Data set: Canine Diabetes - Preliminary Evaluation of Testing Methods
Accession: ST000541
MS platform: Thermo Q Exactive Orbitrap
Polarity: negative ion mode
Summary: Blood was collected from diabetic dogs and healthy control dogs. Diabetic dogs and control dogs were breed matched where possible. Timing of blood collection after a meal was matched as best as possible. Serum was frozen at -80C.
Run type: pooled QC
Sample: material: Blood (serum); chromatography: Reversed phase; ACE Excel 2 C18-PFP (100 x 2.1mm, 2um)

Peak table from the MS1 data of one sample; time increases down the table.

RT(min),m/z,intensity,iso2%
0.72,290.9257,5.0e4,-
0.72,441.0847,3.6e4,-
0.72,308.9129,3.4e4,-
0.73,231.9783,2.2e5,-
0.73,176.8369,1.4e5,-
0.73,130.0510,1.4e5,-
0.73,216.0202,1.2e5,-
0.73,210.9722,1.2e5,-
0.73,178.8341,1.2e5,-
0.73,260.9694,1.2e5,-
0.73,158.9201,8.5e4,-
0.73,209.9758,4.1e4,-
0.73,288.0045,4.1e4,-
0.73,180.8311,3.9e4,-
0.73,166.0276,2.4e5,-
0.73,289.0005,1.4e5,-
0.73,168.0247,7.4e4,-
0.73,268.9651,6.9e4,-
0.73,132.9220,5.0e4,-
0.73,186.9150,4.1e4,-
0.73,380.9126,4.1e4,-
0.73,254.9788,4.0e4,-
0.73,142.9499,3.7e4,-
0.73,170.8333,1.8e5,-
0.73,168.8363,1.0e5,-
0.73,280.9752,8.6e4,-
0.73,172.8427,7.4e4,-
0.73,236.9682,5.0e4,-
0.73,98.9665,4.7e4,-
0.73,180.8755,4.2e4,-
0.73,223.0365,4.1e4,-
0.73,178.8781,4.1e4,-
0.74,132.8679,1.6e5,-
0.74,276.9952,1.4e5,-
0.74,172.8306,1.3e5,-
0.74,170.8468,8.6e4,-
0.74,170.9451,6.9e4,-
0.74,174.8283,5.1e4,-
0.74,197.5164,3.9e4,-
0.74,227.9960,3.4e4,-
0.74,198.0971,3.4e4,-
0.74,158.8467,2.4e5,-
0.74,146.8667,2.0e5,-
0.74,96.9218,1.2e5,-
0.74,131.0131,1.1e5,-
0.74,249.0650,6.6e4,-
0.74,136.8628,6.6e4,-
0.74,104.0206,4.4e4,-
0.74,172.9897,3.7e4,-
0.74,139.9976,2.0e5,-
0.74,261.0224,2.0e5,-
0.74,158.8925,1.3e5,-
0.74,186.9697,9.0e4,-
0.74,168.8500,8.9e4,-
0.74,275.9991,4.4e4,-
0.74,248.9868,4.0e4,-
0.74,247.9903,3.5e4,-
0.75,275.0916,2.2e5,31
0.75,144.8697,2.2e5,-
0.75,329.1101,1.6e5,-
0.75,297.0735,1.6e5,-
0.75,290.0159,1.3e5,-
0.75,274.9827,1.2e5,-
0.75,291.0120,1.2e5,-
0.75,273.9870,1.1e5,-
0.75,200.0091,9.3e4,-
0.75,260.0266,9.1e4,-
0.75,148.8637,7.2e4,-
0.75,188.9847,7.0e4,-
0.75,158.9913,5.6e4,-
0.75,221.0091,5.5e4,-
0.75,232.0938,5.1e4,-
0.75,244.0163,5.0e4,-
0.75,220.0121,4.9e4,-
0.75,229.9796,3.9e4,-
0.75,252.7738,3.5e4,-
0.75,157.9949,3.3e4,-
0.75,134.8654,1.7e5,-
0.75,128.0354,1.3e5,-
0.75,362.0303,8.6e4,-
0.75,206.0013,8.1e4,-
0.75,128.9007,8.0e4,-
0.75,289.0193,6.6e4,-
0.75,130.0174,5.8e4,-
0.75,125.8731,5.5e4,-
0.75,184.0059,3.8e4,-
0.75,235.0053,3.6e4,-
0.75,359.0437,3.3e4,-
0.75,87.0083,1.7e5,-
0.75,126.9036,1.2e5,-
0.75,175.0092,1.1e5,-
0.75,174.9863,1.1e5,-
0.75,105.0169,9.9e4,-
0.75,190.9990,9.8e4,-
0.75,214.0139,9.1e4,-
0.75,190.0021,8.7e4,-
0.75,213.0180,7.5e4,-
0.75,299.0702,6.6e4,-
0.75,218.9932,5.5e4,-
0.75,148.9898,5.3e4,-
